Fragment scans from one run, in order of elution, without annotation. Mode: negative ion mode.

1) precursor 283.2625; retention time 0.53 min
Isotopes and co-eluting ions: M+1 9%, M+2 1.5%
265.2557:1 283.2645:100

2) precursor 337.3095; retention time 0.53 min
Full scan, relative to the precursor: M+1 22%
41.9974:1 45.9976:1 59.0121:2 79.9568:2 91.0550:1 94.9753:1 96.9588:2 131.0212:1 183.0094:3 255.2324:15 283.2550:7 311.1609:20 311.2873:27 337.3048:100

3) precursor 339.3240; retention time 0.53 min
79.9543:3 96.9658:2 119.0535:2 183.0094:26 184.0183:2 255.2347:6 268.0895:2 279.2325:2 311.1609:2 311.2873:2 336.2605:2 337.1861:2 337.3074:60 339.3208:100

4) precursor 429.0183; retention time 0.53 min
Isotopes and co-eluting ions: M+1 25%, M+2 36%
93.0367:10 100.9352:6 157.0033:4 243.0811:4 271.0749:51 272.0799:45 277.0134:3 371.0567:100 372.0670:3 374.0672:3 374.2385:47 375.0299:3

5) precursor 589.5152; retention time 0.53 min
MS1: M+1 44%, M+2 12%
156.9928:4 255.2302:5 271.0749:13 272.0822:6 281.2437:2 283.2692:69 284.2633:2 369.8802:2 371.0567:34 374.2330:4 374.2629:2 429.0840:5 587.6757:2 589.5131:100

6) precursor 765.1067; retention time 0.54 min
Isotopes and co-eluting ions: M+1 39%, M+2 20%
283.2597:24 371.0567:100 372.0643:5 765.1044:57

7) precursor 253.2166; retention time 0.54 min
61.9912:67 68.9982:33 79.9491:33 79.9567:67 79.9604:67 80.9650:33 96.9601:67 99.0843:67 107.0485:67 111.0069:100 127.0736:67 152.0876:67 155.1142:33 168.0723:33

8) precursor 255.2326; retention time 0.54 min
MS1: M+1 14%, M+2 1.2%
237.2231:2 255.2341:100

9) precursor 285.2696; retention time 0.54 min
59.0185:1 61.9879:1 65.0041:1 68.9970:1 78.9559:3 79.9579:3 82.9571:4 93.0379:1 134.0557:1 167.0774:3 180.0349:3 239.2379:3 279.2389:11 285.2704:100

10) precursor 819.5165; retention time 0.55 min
61.9912:8 281.2501:14 282.2525:2 283.2401:3 327.2307:8 328.2380:1 417.2351:1 744.5573:1 745.5506:14 747.5009:6 773.5323:52 774.5331:5 816.9332:1 819.5177:100

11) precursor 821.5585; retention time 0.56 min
61.9879:100 281.2477:3 282.2478:2 283.2425:8 327.2332:23 436.2730:8 744.5419:14 745.5429:2 746.5062:61 747.5125:10 821.5543:61

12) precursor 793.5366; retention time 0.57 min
61.9890:100 253.2129:7 255.2338:3 327.2353:4 329.2414:4 716.5142:90 717.5225:7 719.5263:6 743.5598:2 770.5641:3 790.5378:29 791.5297:2 793.5314:45

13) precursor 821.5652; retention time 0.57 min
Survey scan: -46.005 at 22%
61.9878:100 255.2293:2 281.2427:11 742.5256:3 744.5525:79 745.5497:6 747.5461:6 818.5837:8 821.5614:64

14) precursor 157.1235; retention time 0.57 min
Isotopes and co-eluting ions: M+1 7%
59.0152:100

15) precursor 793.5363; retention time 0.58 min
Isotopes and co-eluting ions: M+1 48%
61.9878:100 253.2219:5 255.2315:5 283.2634:4 327.2328:6 716.5142:79 717.5225:5 719.5263:7 743.5291:2 744.5525:3 790.5338:26 793.5274:33

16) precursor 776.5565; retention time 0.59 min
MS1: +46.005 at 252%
253.2108:9 281.2499:7 283.2399:9 327.2253:38 328.2326:7 329.2364:9 462.3041:7 702.5276:100 703.5298:9 716.5182:9 740.5400:11 772.5238:47 773.5356:9 776.5517:71

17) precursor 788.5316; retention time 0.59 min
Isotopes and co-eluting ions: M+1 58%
253.2198:7 281.2428:16 283.2447:7 327.2278:30 328.2454:3 478.2831:5 702.5351:21 714.5036:74 715.5219:5 772.5160:9 772.5511:5 776.5595:21 777.5583:4 788.5206:100

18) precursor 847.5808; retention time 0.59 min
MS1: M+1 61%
61.9901:91 129.0580:5 281.2499:5 730.5404:10 730.5746:3 746.4980:3 746.5134:4 770.5723:100 771.5321:3 771.5712:4 772.5785:3 773.5669:13 844.5361:4 844.5933:7

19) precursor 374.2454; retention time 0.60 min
236.1075:10 374.2481:100

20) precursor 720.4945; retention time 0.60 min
203.1758:5 253.2153:10 253.2242:5 257.2312:16 279.2340:10 301.2195:79 436.2786:16 509.2910:10 646.4254:10 698.4962:44 698.5259:41 699.4881:10 699.5142:10 720.5032:100

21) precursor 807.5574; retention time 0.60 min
61.9901:100 327.2355:11 464.3093:6 464.3214:6 700.5365:23 701.5596:6 722.4960:14 722.5225:6 730.5176:8 738.4957:11 738.5148:11 774.4621:8 774.5208:39 775.5300:11

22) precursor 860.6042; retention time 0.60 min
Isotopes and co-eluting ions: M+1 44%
61.9923:3 82.9519:3 129.0564:100 688.5533:3 716.5182:12 717.5228:3 768.5492:25 774.5364:3 807.4819:3 807.5259:3 807.5858:4 842.4549:4 842.5976:6 860.6151:35

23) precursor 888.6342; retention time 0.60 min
129.0532:100 130.0560:2 253.2175:2 688.4832:2 716.5258:11 716.5521:2 744.5490:15 768.5181:4 768.5570:5 842.4426:2 860.5367:9 860.6027:15 860.6480:4 888.6309:49

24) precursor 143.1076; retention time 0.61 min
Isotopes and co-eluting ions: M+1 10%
59.0173:100

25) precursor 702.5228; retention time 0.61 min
253.2194:12 255.2358:3 267.2355:3 687.5352:100 688.5082:4 688.5377:9

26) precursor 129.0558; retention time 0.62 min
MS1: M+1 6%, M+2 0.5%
83.0478:100

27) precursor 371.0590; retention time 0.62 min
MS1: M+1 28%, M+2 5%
79.9603:4 93.0336:50 94.0392:3 117.0363:6 137.0673:3 154.0727:3 156.9992:81 169.0955:3 277.0168:17 353.0468:7 371.0551:100

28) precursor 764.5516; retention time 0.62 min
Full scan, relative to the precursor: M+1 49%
61.9889:62 303.2320:4 687.5462:79 688.5377:8 690.5338:7 690.5486:5 746.5239:2 762.5494:2 764.5490:100

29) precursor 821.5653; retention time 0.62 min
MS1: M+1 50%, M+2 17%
61.9900:100 303.2393:3 687.5388:45 688.5414:3 690.5043:5 690.5486:4 690.5781:3 744.5634:4 747.5378:3 764.5412:65 765.5012:3 765.5595:5 821.5567:37

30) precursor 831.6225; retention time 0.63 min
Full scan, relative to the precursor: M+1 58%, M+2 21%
61.9889:5 129.0547:67 659.5049:4 687.5352:49 688.5561:3 744.5480:4 747.5685:3 757.5405:4 764.5529:20 765.5362:3 765.5634:4 821.5446:28 822.5720:4 831.6199:100

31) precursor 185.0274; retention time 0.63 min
79.9604:100 106.0390:8 121.0638:16 170.0013:24 185.0236:71

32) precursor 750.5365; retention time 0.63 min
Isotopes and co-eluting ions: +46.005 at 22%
61.9867:45 227.2067:4 253.2174:12 255.2293:7 279.2386:9 281.2545:30 303.2274:9 478.2921:9 673.5225:9 716.5067:16 742.5448:100 743.5406:14 743.5598:7 750.5458:74

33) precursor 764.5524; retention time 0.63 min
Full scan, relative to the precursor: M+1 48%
61.9890:74 303.2298:5 673.5151:2 687.5320:39 688.5346:2 690.5123:6 690.5640:3 742.5448:5 750.5419:8 764.5535:100

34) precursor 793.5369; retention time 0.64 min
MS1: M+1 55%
61.9879:100 253.2130:3 255.2226:3 255.2405:5 687.5394:5 716.5142:51 717.5452:4 719.5490:4 743.5406:4 744.5449:4 764.5458:24 790.5062:9 790.5497:18 793.5314:29

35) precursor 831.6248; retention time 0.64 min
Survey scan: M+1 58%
129.0564:68 255.2383:2 281.2451:6 283.2469:2 564.3513:3 687.5468:40 688.5493:3 744.5487:100 745.5536:7 757.5450:6 818.5798:7 818.6360:3 819.5369:3 829.0131:4

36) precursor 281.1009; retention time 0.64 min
61.9890:20 61.9956:40 79.9541:40 79.9629:60 96.9627:100 116.0761:40 129.0548:100 151.0426:20 180.0329:40 180.0423:20 196.0135:20

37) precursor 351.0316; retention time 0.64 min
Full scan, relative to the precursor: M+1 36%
96.9627:22 129.0516:11 157.1190:11 211.0354:11 236.0923:11 255.2316:100 281.2545:44 287.0718:22

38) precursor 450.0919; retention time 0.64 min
61.9890:100 96.9599:16 114.0354:32 117.9564:49 149.0546:16 152.9968:32 169.0993:16 199.0072:16 242.9992:16 255.0991:16 255.2271:65 287.1266:16 287.1528:65 351.0328:49

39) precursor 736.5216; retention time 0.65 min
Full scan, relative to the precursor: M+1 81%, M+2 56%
61.9901:100 301.2145:8 303.2298:53 304.2363:8 436.2755:8 659.5054:29 662.4677:21 662.5148:8 663.4627:8 686.5229:17 687.5320:36 722.5109:24 723.5121:13 736.5150:69

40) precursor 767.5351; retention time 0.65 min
61.9890:35 63.9918:14 281.2521:14 283.2635:21 303.2200:14 303.2347:14 304.2289:14 327.2252:14 371.0581:14 685.5219:100 686.5192:14 717.5188:21 760.4988:21 767.5403:72

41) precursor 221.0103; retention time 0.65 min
61.9889:59 80.9661:15 94.9804:15 96.9599:29 130.9821:59 135.9722:15 148.9961:100 206.1223:15

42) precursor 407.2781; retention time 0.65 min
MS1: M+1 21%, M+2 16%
61.9878:4 96.9515:4 110.9874:4 112.9754:4 129.0547:100 132.9887:4 204.9781:4 239.2352:4 255.2223:4 279.2242:4 375.0064:4 375.0391:9 375.2405:9 376.0275:9

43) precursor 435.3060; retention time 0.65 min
61.9856:14 110.9889:14 129.0515:58 129.0882:14 132.9903:29 157.1242:72 227.2150:14 255.2313:100 351.0167:14 374.2313:14 375.0282:43 375.2350:29 375.2541:29 407.2548:29

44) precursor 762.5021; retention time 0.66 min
61.9878:11 253.2105:11 253.2284:6 281.2495:8 327.2350:6 685.5176:14 685.5323:25 686.3898:6 687.5425:6 688.4750:8 688.5413:100 714.4764:14 714.5027:16 762.5067:37

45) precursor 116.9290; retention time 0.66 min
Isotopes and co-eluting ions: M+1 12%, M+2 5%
99.9307:100 116.9330:6

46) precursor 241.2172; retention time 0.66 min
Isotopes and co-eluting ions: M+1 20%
68.9946:25 74.9914:25 79.9603:75 121.0282:25 121.0591:25 169.9957:25 185.0253:100 225.0260:25

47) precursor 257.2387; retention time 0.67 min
147.0694:5 237.2204:3 255.2313:100

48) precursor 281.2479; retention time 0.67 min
61.9878:36 79.9553:36 79.9666:18 80.9636:9 96.9599:100 116.0715:18 129.0595:45 151.0424:18 171.1463:9 180.0251:27 180.0402:18 194.9957:9 241.0752:18 279.2289:27

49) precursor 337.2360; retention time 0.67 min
59.0109:3 96.9599:2 157.1224:6 223.1812:2 255.2336:27 265.2454:2 283.2656:100

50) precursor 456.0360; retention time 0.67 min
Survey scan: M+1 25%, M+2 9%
93.0336:12 156.9956:29 277.0192:5 353.0441:3 371.0550:100 372.0464:4

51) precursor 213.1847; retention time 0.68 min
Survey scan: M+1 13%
79.9579:100 97.0306:50 114.9376:50 118.9260:100 125.0259:50 125.0353:50 213.1885:50

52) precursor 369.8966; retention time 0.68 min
61.9846:16 79.9579:32 93.0338:65 109.0290:16 114.9391:16 139.9914:16 155.9852:32 156.9836:16 156.9994:98 183.0185:16 227.1984:16 325.1799:100 325.3041:16 353.0447:16

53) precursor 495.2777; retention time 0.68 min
61.9890:17 96.9586:17 283.2589:8 325.1799:8 325.2002:8 353.0553:8 371.0583:8 375.0125:8 410.2241:33 410.2469:8 495.2747:100

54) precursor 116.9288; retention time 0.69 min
83.9313:2 99.9281:100 116.9316:10

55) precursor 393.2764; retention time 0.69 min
59.0110:11 96.9572:21 121.0284:11 129.0501:11 150.0376:43 165.0583:11 243.0716:11 255.2205:11 375.0261:100 376.0390:11

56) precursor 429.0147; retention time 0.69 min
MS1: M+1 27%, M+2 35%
59.0099:3 61.9879:3 93.0338:8 100.9321:3 150.0324:3 156.9888:3 255.2340:5 271.0742:5 271.0880:5 353.0421:3 371.0638:100 372.0605:8 375.0152:5 375.0316:8

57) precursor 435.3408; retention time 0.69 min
61.9824:5 110.9891:5 129.0549:97 146.9657:5 151.0030:11 157.1244:61 255.2340:100 283.2684:16 351.0305:11 371.0583:41 375.0288:21 375.2411:11 376.0309:11 435.3400:11

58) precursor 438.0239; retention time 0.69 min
61.9890:2 93.0338:2 129.0549:6 152.9865:2 157.1209:6 255.2295:10 272.0768:4 283.2637:4 353.0500:100 354.0593:6 375.0261:33 375.2520:4 376.0200:4 435.3430:4

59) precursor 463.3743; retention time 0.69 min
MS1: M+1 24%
59.0142:13 61.9824:6 129.0501:6 152.9969:6 157.1227:100 180.0273:6 255.2228:6 281.2429:6 282.2430:6 283.2660:32 284.2578:6 284.2768:13 353.0447:44 375.0397:13

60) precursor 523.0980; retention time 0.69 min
93.0338:8 146.9674:8 156.9941:4 157.1209:41 189.0631:4 217.0589:4 277.0243:4 353.0368:12 369.8846:4 371.0529:100 372.0632:4 372.0795:4 375.0016:8 375.0207:16

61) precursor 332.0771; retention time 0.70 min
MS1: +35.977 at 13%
59.0185:20 74.0080:20 79.9541:40 96.9628:20 116.0672:20 129.0565:40 138.0729:20 157.1245:100 167.1318:20 179.1066:40 180.0368:100 195.1334:20 207.0376:20 223.0200:20

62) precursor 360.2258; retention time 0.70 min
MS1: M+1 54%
59.0131:50 79.9592:50 124.0099:25 180.0330:100

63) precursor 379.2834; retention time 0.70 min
59.0164:20 61.9890:20 96.9614:40 157.1209:40 180.0330:20 199.1660:40 283.2614:100 299.2524:40 343.2734:20 352.0185:20 360.2199:80

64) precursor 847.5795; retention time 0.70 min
61.9879:89 146.9606:36 687.5253:18 687.5548:100 771.5638:18 773.5595:18 773.5908:53 774.5486:18 797.6660:18 831.4796:18 831.6254:53 832.5983:18 847.5775:89

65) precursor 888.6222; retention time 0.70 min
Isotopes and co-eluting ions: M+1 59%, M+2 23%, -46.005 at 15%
129.0581:100 687.5511:10 716.5074:30 744.5341:30 744.5532:10 770.5649:20 773.5556:10 831.5930:10 831.6538:10 832.6144:10 847.4547:10 847.5406:10 847.5897:20 888.6105:50

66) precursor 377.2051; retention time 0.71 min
61.9868:20 96.9628:100 146.9675:60 169.0264:20 220.1523:20 221.1521:20 225.0306:20 236.1011:20 271.0673:20 297.2383:60 375.0180:60 375.2276:40 375.2439:60 377.2008:40

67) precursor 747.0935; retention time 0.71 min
61.9857:7 146.9657:7 253.2087:7 257.2449:7 327.2306:49 328.2430:22 353.0421:100 354.0620:15 371.0530:22 386.2244:22 386.2437:15 437.2861:15 673.5085:30 673.5303:15

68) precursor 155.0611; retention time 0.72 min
59.0153:100 76.9659:6 76.9733:18 79.9617:6 96.9615:18

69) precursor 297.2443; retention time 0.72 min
59.0121:20 61.9846:20 61.9924:20 93.0325:60 93.0406:20 96.9573:20 129.0582:100 180.9789:20 183.0167:60 184.0141:40 205.1616:60 217.0942:40 253.2491:20 277.1835:60

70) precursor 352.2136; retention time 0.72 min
79.9592:42 80.9663:18 93.0338:100 96.9587:13 184.0580:11 195.0432:37 271.0720:21 271.0882:11 272.0816:11 273.0884:32 287.0722:8 289.0899:18 325.0585:8 352.2137:24

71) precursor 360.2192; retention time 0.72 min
79.9554:3 80.9637:3 93.0338:10 195.0451:6 271.0743:3 273.0931:7 289.0899:9 353.0449:100 353.1954:3 354.0383:4 354.0542:6 360.2201:22

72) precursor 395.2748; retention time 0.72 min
59.0164:40 61.9824:20 61.9924:20 89.0229:20 95.9513:20 96.9615:40 157.1122:20 199.1701:20 273.0884:20 277.1812:20 311.1553:20 353.0528:100 360.2201:80 377.0399:40

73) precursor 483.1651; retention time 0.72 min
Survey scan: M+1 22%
80.9587:2 255.2274:2 353.0396:4 403.2024:4 403.2137:2 439.2130:2 439.3190:2 483.1667:100

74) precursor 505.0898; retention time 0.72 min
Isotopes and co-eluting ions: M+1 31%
129.0565:9 325.1903:9 353.0159:9 353.0502:44 354.0595:9 371.0532:26 371.0721:17 372.0607:9 375.0318:74 376.0284:9 483.1204:9 483.1667:100 483.2223:9 483.2748:9

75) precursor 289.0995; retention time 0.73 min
61.9813:33 61.9901:67 74.0068:100 93.0352:33 269.2060:33 269.2475:67 270.9355:33

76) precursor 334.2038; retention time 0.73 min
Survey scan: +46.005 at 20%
61.9913:12 74.0044:19 75.0001:6 79.9542:6 80.9675:6 96.9518:6 106.9788:12 112.9831:12 157.1228:6 182.0523:6 192.0445:6 270.0851:6 334.2041:100

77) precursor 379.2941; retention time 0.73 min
59.0142:9 61.9890:9 79.9592:3 96.9559:31 119.9488:3 129.0534:9 157.1192:6 199.1701:9 283.2639:100 299.2525:6 299.2623:13 333.2800:6 334.1938:9 361.2769:6

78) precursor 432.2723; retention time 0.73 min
59.0132:75 61.9835:25 79.9579:25 80.9637:50 95.9554:25 96.9615:50 129.0502:100 146.9641:25 281.1017:100 283.2639:75 372.0580:100 375.0236:100 375.0481:50 379.2012:50

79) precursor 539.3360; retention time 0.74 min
221.1522:6 221.1648:4 237.1149:6 249.1890:4 277.1742:4 277.1906:4 283.2639:4 293.1753:100 353.0449:4 371.0559:8 454.2671:4 482.2714:6 483.2655:4 539.3364:8

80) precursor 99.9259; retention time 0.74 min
42.0001:100 99.9253:50

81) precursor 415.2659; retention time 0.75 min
59.0120:33 61.9890:33 79.9566:33 93.0351:33 107.0441:33 115.0219:100 116.9286:67 129.0533:33 191.1788:33 192.0424:33 263.0169:67 263.0329:67 283.2589:33 355.0540:67

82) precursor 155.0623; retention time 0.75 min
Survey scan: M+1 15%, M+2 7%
42.0010:5 59.0174:100 76.9720:10 96.9600:10 155.0652:10

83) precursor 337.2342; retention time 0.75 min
61.9912:3 96.9586:4 129.0549:7 157.1244:100 255.2339:11 309.1728:3

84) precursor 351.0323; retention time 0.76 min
79.9554:4 80.9650:2 94.9751:2 96.9614:4 157.1209:24 171.1263:2 171.1392:4 211.0356:2 236.1097:4 255.2362:21 269.0698:4 287.0720:10 337.3116:4 351.0331:100

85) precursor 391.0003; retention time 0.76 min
59.0131:30 61.0193:20 61.9879:10 79.9541:10 96.9600:10 112.9875:10 129.0485:10 146.9623:20 192.0443:20 195.1353:10 353.0526:77 354.0513:20 386.2353:20 390.9969:100

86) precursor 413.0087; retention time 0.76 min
129.0549:11 156.9554:11 255.2317:11 271.0764:11 297.2164:11 353.0446:100 355.0381:22 355.0699:54 375.0152:22 375.0288:43 376.0281:11 377.0206:22 377.0342:11 390.9997:22

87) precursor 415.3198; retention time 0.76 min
61.9857:6 74.0079:6 96.9558:6 129.0565:11 157.1244:6 262.9964:6 263.0169:11 352.0395:17 353.0473:11 355.0567:11 355.0726:6 375.0233:6 379.2858:6 415.3141:100

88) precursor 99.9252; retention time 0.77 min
42.0028:100 83.9390:25 99.9225:25

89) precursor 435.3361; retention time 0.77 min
59.0110:4 61.9890:7 110.9861:7 129.0549:60 157.1262:65 157.1403:11 255.2318:100 256.2317:11 283.2614:7 351.0279:36 375.0316:24 375.2412:7 376.0255:7 377.0316:7

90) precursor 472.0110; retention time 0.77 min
61.9912:6 114.0535:6 129.0549:12 129.0661:6 146.9657:6 157.1192:12 158.1300:6 169.0483:6 255.2340:18 353.0421:12 353.0553:18 354.0461:6 371.0638:100 435.3519:12

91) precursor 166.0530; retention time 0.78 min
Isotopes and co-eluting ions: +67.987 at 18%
41.9983:33 65.9375:33 79.9579:33 80.9549:33 92.0322:67 108.0219:67 108.0379:33 108.0467:33 120.0211:33 121.0238:33 136.0429:100 150.0066:33

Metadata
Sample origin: Homo sapiens
MS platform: ABI Sciex 6600 TripleTOF
Preparation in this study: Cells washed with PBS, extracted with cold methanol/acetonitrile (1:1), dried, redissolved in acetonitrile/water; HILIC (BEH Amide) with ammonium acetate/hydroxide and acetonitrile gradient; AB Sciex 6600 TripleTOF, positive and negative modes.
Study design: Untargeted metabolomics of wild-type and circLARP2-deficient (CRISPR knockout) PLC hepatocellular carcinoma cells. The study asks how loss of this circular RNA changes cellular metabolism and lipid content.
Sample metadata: strain: PLC/PRF/5 (PLC) hepatocellular carcinoma cell line; material: Cultured cells; genotype: circLARP2 knockout; chromatography: HILIC; ACQUITY UPLC BEH Amide (100 x 2.1mm,1.7um)
Dataset: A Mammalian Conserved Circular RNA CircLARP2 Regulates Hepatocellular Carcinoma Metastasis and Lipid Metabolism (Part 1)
